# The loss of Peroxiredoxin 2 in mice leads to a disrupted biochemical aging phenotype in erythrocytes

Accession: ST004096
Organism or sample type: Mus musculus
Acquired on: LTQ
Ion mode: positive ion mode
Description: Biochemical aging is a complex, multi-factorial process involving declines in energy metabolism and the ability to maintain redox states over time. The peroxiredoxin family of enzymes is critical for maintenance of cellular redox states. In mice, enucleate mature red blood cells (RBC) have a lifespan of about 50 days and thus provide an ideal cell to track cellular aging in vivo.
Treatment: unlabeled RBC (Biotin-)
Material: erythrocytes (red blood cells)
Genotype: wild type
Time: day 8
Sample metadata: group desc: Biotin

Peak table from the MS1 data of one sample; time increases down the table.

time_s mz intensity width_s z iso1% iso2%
161 325.4 1.6e4 6 - - -
161 327.1 1.1e4 3 - - -
161 405.3 9.9e3 2 - - -
161 411.6 5.5e4 4 - - -
161 357.4 4.1e4 2 - - -
161 417.3 2.6e4 5 - - -
161 363.2 2.5e4 3 1 24 -
161 278.4 2.1e4 6 - - -
161 258.1 1.7e4 2 - - -
161 134.2 1.6e4 4 - - -
161 284.1 1.5e4 8 - - -
162 148.3 2.9e4 6 - - -
162 155.1 2.2e4 7 - - -
162 372.2 1.9e4 2 1 25 -
162 233.2 1.2e4 6 - - -
162 101.2 1.2e4 6 - - -
163 177.0 2.0e4 6 - - -
163 193.1 1.6e4 4 - - -
163 209.1 3.4e4 5 - - -
163 219.1 1.9e4 5 - - -
163 158.2 2.3e4 7 - - -
163 654.0 1.8e4 2 - - -
163 410.1 1.2e4 3 - - -
164 498.1 3.5e4 3 - - -
164 367.8 3.4e4 2 - - -
164 369.2 3.3e4 2 - - -
164 315.4 2.7e4 3 - - -
164 231.0 2.1e4 8 - - -
164 232.1 2.0e4 8 - - -
164 213.1 1.8e4 6 - - -
164 156.2 1.6e4 3 - - -
164 380.0 1.4e4 4 - - -
164 259.9 7.1e4 2 1 16 -
164 397.2 7.0e4 2 - - -
164 222.1 6.1e4 2 - - -
164 224.0 5.6e4 3 - - -
164 345.1 4.2e4 2 - - -
164 361.8 4.0e4 3 - - -
164 383.8 3.8e4 2 1 38 -
164 330.0 3.4e4 3 - - -
